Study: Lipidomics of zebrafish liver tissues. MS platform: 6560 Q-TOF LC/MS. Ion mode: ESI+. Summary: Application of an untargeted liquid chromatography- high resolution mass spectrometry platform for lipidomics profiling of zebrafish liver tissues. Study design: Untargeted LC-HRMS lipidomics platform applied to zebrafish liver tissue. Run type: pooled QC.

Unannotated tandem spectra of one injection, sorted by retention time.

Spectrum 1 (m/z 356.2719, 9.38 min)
73.0656(91),
87.0448(72),
183.1001(53),
203.1746(92),
303.2329(29),
337.8624(100)

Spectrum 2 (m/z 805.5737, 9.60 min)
70.0725(16),
175.1125(5),
184.0734(100),
233.1726(13),
247.8497(17),
281.1723(20),
356.2091(5),
556.2995(7),
598.7448(6),
788.4750(6),
805.5684(9)

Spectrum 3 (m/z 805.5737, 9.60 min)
184.0724(57),
195.0486(28),
219.1220(70),
222.1191(61),
286.2933(51),
688.1533(100),
740.7307(96)

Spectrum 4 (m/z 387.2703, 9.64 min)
68.0544(5),
89.0573(10),
90.0638(5),
91.0549(67),
157.0975(5),
296.3314(100)

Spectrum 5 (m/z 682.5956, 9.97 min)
61.0109(30),
89.0052(50),
112.1166(10),
115.0207(31),
143.0143(100),
161.0252(12),
413.3082(25),
479.2890(14)

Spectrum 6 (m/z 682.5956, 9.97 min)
89.0048(22),
115.0221(37),
143.0156(48),
161.0272(7),
250.9888(4),
291.1401(10),
311.2964(5),
337.2700(11),
413.3110(100),
423.2068(5),
476.3237(8),
535.4742(5)

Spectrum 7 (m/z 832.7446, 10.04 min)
104.1078(12),
184.0736(100),
286.3049(5),
340.2428(9),
355.0606(5),
532.1753(8),
685.4456(4),
803.3314(9)

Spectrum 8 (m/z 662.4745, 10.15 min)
227.0830(11),
273.1495(2),
424.3365(2),
439.1998(6),
460.2588(2),
495.2656(54),
511.2871(3),
551.3279(97),
607.3921(100),
662.4732(4)

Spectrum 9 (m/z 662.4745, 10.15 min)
185.1883(20),
335.2531(6),
439.2058(7),
459.2819(4),
495.2662(9),
551.3281(45),
553.2468(4),
607.3900(100),
607.7095(8),
609.2457(5)

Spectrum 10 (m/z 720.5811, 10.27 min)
133.0871(25),
135.0800(5),
184.0743(15),
204.1771(10),
259.1599(26),
371.1652(17),
397.2770(100),
470.3647(14),
471.2329(9),
607.2589(14),
659.6650(5)

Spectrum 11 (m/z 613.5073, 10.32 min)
71.0873(21),
89.0589(100),
125.0598(7),
133.0875(62),
177.1127(43),
225.1110(26),
313.2708(19),
327.1957(13),
355.1435(15),
389.3378(16),
415.2491(39),
432.3393(23)

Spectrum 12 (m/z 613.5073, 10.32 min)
100.1127(70),
121.0507(64),
133.0857(96),
146.0656(52),
238.1471(21),
339.2903(8),
371.2261(40),
415.2503(100),
579.5323(48),
613.5154(38)

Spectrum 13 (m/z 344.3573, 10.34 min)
89.0579(4),
133.0874(100),
227.1765(20)

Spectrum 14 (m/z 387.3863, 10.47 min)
91.0542(100),
222.0890(2),
296.3309(58)

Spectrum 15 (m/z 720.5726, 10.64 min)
298.3496(42),
397.2698(100),
415.8367(51),
471.2302(88),
513.2859(35),
685.5731(27)

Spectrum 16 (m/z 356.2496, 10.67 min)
71.0473(34),
73.0458(22),
73.0639(55),
82.0733(37),
151.1111(30),
209.0606(100),
267.1286(34),
296.2581(18),
325.2064(36)

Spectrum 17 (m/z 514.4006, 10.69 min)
100.1134(47),
115.0198(40),
143.0193(7),
149.0592(32),
208.1420(33),
329.2100(100)

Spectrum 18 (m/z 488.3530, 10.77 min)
75.0546(62),
87.0448(31),
119.0473(100),
154.0870(55),
165.0549(67),
236.1350(28),
453.2209(98)

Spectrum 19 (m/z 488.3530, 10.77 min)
287.3081(22),
298.3432(55),
391.3409(21),
443.2402(57),
453.2250(100),
471.3618(36)

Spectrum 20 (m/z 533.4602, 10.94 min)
73.0642(18),
89.0050(32),
100.1131(14),
143.0136(18),
191.1107(14),
225.1117(14),
533.4572(100)

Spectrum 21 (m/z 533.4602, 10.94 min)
106.9958(22),
136.1112(20),
143.0161(100),
145.0107(19),
239.1986(11),
311.2597(11),
330.2196(47),
342.3687(10),
348.2265(20),
404.2306(9),
436.3648(34),
474.2682(38),
498.3814(8),
517.4486(7),
533.4565(23)

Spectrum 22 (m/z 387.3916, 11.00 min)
89.0573(5),
91.0539(100),
105.0711(4),
296.3306(77)

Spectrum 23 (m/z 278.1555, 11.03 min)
77.0368(10),
138.0583(100),
149.0249(36),
201.0470(47)

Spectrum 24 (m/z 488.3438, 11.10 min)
73.0641(33),
151.0944(32),
244.1689(14),
298.3455(19),
453.2203(100)

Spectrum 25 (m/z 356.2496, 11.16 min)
149.0957(100),
269.0976(58),
281.1739(98),
314.1173(58)

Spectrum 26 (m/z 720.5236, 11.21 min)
111.1170(95),
184.0707(75),
251.1617(51),
470.3272(69),
471.2335(22),
659.4918(100)

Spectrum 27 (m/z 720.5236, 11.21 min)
85.1001(26),
209.1185(17),
241.1801(25),
397.2722(15),
415.8345(13),
471.2332(100),
607.4298(36)

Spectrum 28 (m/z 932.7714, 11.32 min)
100.1111(36),
173.0964(10),
260.1689(6),
270.3154(100),
391.2424(11),
593.1971(6),
605.0468(12),
755.9445(15)

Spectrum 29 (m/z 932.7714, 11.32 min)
270.3174(100),
465.2755(4),
633.5831(10),
654.3643(7),
687.4354(5),
932.7620(22)

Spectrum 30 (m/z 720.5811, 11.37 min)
102.9852(43),
149.1319(66),
282.1733(17),
471.2377(100),
579.5256(13)

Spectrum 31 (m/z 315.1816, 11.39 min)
69.0702(63),
149.0809(100),
220.1271(49)

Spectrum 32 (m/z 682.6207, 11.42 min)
89.0063(23),
115.0219(60),
143.0159(100),
276.2474(12),
286.1873(5),
413.3031(19),
513.2500(8)

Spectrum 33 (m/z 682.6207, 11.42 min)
73.0269(6),
89.0050(22),
115.0194(7),
133.0315(11),
143.0165(48),
161.0245(12),
272.9658(3),
384.1435(6),
412.9012(2),
413.3061(100),
431.3168(2),
520.2712(3),
609.3959(4),
639.5018(4)

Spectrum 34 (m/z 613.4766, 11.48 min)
217.1577(100),
223.0636(79),
313.2742(45),
415.2545(94)

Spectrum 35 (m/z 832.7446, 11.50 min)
184.0701(23),
269.2278(13),
287.1547(26),
547.3175(12),
575.4965(10),
643.3323(25),
653.4083(4),
832.7349(100)

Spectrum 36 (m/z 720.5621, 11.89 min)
87.0455(10),
89.0584(30),
239.7911(7),
247.1693(20),
314.1779(11),
341.2749(25),
397.2738(100),
417.3114(14),
486.3148(12)

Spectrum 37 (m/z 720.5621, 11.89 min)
414.8439(27),
470.2181(100),
471.2327(41),
526.9647(27),
527.3042(13),
702.2327(21)

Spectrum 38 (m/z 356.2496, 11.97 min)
175.0957(22),
226.1492(92),
241.1533(100),
274.2585(9),
281.1700(38),
283.2693(23),
314.9044(57)

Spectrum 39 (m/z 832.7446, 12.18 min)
123.1164(45),
125.0610(56),
184.0707(100),
185.0802(29),
522.3459(14),
537.4775(27),
575.4896(43),
630.5540(94),
821.7506(15)

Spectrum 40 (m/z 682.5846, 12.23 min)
67.0531(5),
73.0276(24),
76.0734(4),
89.0059(55),
115.0197(42),
143.0160(100),
155.1461(8),
161.0245(37),
183.1035(5),
227.1769(11),
294.9496(7),
305.2735(9),
371.1607(11),
412.2942(7),
532.2755(7)

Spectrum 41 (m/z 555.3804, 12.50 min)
97.0275(100),
99.0436(11),
109.0632(45),
125.0567(10),
133.0659(11),
158.0780(7),
183.1010(51),
201.1081(15),
230.1446(16),
371.2256(20),
518.7610(5)

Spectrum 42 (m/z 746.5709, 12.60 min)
84.0791(23),
181.0475(15),
286.3109(22),
495.9383(28),
670.4857(18),
746.5663(100)

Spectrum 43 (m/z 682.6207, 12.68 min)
115.0206(76),
143.0150(75),
143.1180(17),
282.1786(16),
298.3452(5),
325.2033(13),
371.1632(4),
413.3074(100),
433.1519(7)

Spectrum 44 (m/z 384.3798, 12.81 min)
76.0760(29),
91.0525(43),
188.1552(85),
349.1866(100)

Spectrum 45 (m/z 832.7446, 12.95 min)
184.0750(45),
229.0658(9),
285.1065(28),
298.3486(19),
447.2595(14),
493.2467(18),
531.3102(9),
832.7373(100)

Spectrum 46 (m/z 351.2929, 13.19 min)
89.0578(67),
133.0870(25),
195.1229(100),
335.2796(19)

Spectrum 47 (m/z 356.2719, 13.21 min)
73.0643(100),
133.0830(18),
184.2030(36),
252.2651(52)

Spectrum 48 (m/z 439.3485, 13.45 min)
71.0872(16),
73.0632(9),
85.1002(5),
89.0599(100),
114.0171(5),
133.0852(33),
177.1114(9),
265.1831(4),
283.1791(3)

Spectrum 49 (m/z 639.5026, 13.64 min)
64.9771(18),
186.9966(7),
228.9826(100),
229.9853(7),
248.0518(4),
252.9427(4),
268.9936(7),
277.1796(6),
308.0645(6),
312.9602(9),
330.9070(2),
337.2692(9),
392.9917(32),
393.9873(12),
434.9766(4),
639.4930(62)

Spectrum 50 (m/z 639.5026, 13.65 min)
104.9902(8),
120.9881(3),
228.9828(50),
263.1208(7),
337.0625(7),
352.9705(3),
390.1966(3),
392.9880(79),
417.9518(3),
474.9914(48),
475.9986(8),
498.9662(3),
506.2620(11),
556.9952(17),
639.4942(100)

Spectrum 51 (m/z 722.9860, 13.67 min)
64.9761(63),
186.9950(20),
188.9657(44),
228.9822(91),
230.9565(55),
268.9973(30),
269.0396(21),
311.9880(13),
348.2967(23),
351.0435(22),
352.9717(89),
354.9413(20),
392.9887(16),
393.9869(31),
394.9616(100),
398.2846(59),
433.0403(40),
474.9895(14),
476.9618(49),
477.9668(31),
498.9599(46),
558.9675(32)

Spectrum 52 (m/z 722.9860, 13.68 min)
186.9954(39),
228.9834(40),
268.9974(20),
269.0305(39),
392.9818(44),
393.9921(19),
394.9607(56),
474.9931(29),
476.9626(49),
514.9972(20),
515.0400(30),
516.9765(48),
557.9912(45),
558.9745(36),
559.0837(18),
559.9655(39),
559.9973(36),
598.9827(37),
640.9684(100),
641.5123(26),
641.9805(24),
722.9796(21)

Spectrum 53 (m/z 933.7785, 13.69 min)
104.9911(28),
186.9938(33),
268.9988(50),
284.9723(9),
388.3934(100),
390.9498(11),
392.9922(7),
493.2466(18),
515.0110(34),
532.9452(9),
556.9927(14),
597.0145(30),
615.9449(9),
639.0012(18),
654.9683(10),
668.5871(10),
696.9602(9),
780.9311(17),
802.9964(10),
851.7029(7),
852.5464(16),
900.9954(9)

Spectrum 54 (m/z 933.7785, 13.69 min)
268.9968(68),
324.0386(14),
388.3959(100),
389.4047(33),
433.0025(49),
451.9534(19),
515.0062(37),
597.0006(18),
600.2892(20),
639.0026(13),
639.9955(10),
654.9656(23),
696.0062(21),
696.9520(14),
736.9699(16),
779.0071(25),
806.5714(16),
852.5457(56),
862.9717(26),
871.9206(18),
880.1695(27),
903.9847(12)

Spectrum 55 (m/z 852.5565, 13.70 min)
80.9447(21),
87.0411(18),
104.9908(48),
186.9944(38),
268.9998(100),
300.0049(20),
304.2998(36),
350.9953(22),
388.3975(16),
392.9876(32),
408.9604(21),
433.0018(38),
474.9865(17),
491.9601(35),
614.9542(16),
638.9970(30),
669.4876(27),
669.9024(35),
696.9581(33),
780.9594(17),
793.4849(36),
852.5490(52)

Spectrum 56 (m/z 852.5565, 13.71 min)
228.9837(20),
268.9985(71),
305.3010(30),
332.3270(20),
389.3971(23),
392.9850(32),
433.0040(45),
474.9960(20),
515.0084(100),
516.0115(15),
554.9150(24),
556.9156(35),
597.0110(34),
614.9457(15),
639.0018(16),
681.9913(11),
696.9525(31),
722.9959(27),
763.0280(38),
780.9621(15),
822.9772(37),
852.5602(41)

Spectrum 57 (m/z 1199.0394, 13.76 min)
186.9952(28),
268.9973(67),
351.0022(24),
433.0005(79),
515.0046(100),
516.0067(17),
597.0103(17),
679.0107(35),
720.9898(28),
761.0080(23),
762.0201(14),
843.0193(31),
843.0529(12),
844.0119(17),
885.0085(27),
968.0262(10),
982.0756(18),
1007.0269(48),
1009.0333(11),
1090.9894(11),
1092.0050(12),
1172.0543(16)

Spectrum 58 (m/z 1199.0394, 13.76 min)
228.9802(26),
268.9941(37),
351.0003(16),
353.0132(17),
432.9958(35),
434.0068(38),
515.0070(87),
597.0045(24),
679.0129(84),
721.0035(39),
761.0101(44),
761.2702(23),
802.9971(19),
843.0135(76),
844.0234(64),
925.0215(100),
966.9975(18),
1007.0228(42),
1089.0320(39),
1090.0193(28),
1146.9916(23),
1172.0061(21)

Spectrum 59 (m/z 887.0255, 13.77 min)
228.9818(50),
268.9967(93),
269.9987(30),
394.9532(49),
433.0044(46),
474.9938(49),
515.0045(65),
515.0407(40),
516.0025(44),
517.9736(23),
556.9893(68),
598.0168(27),
639.0028(23),
640.9752(49),
679.0538(67),
722.9980(100),
761.0489(38),
805.0079(31),
843.0626(29),
846.0154(33),
884.9938(29),
887.0386(38)

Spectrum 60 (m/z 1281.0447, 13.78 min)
86.0969(34),
186.9977(22),
269.0032(23),
433.0052(50),
435.0109(27),
515.0080(100),
556.9993(28),
597.0084(15),
598.0074(15),
651.0183(18),
679.0209(19),
721.0012(33),
761.0087(30),
843.0188(23),
884.9971(29),
925.0234(14),
926.0244(14),
982.9800(17),
1007.0184(20),
1008.0306(19),
1120.9878(19),
1171.0109(16)
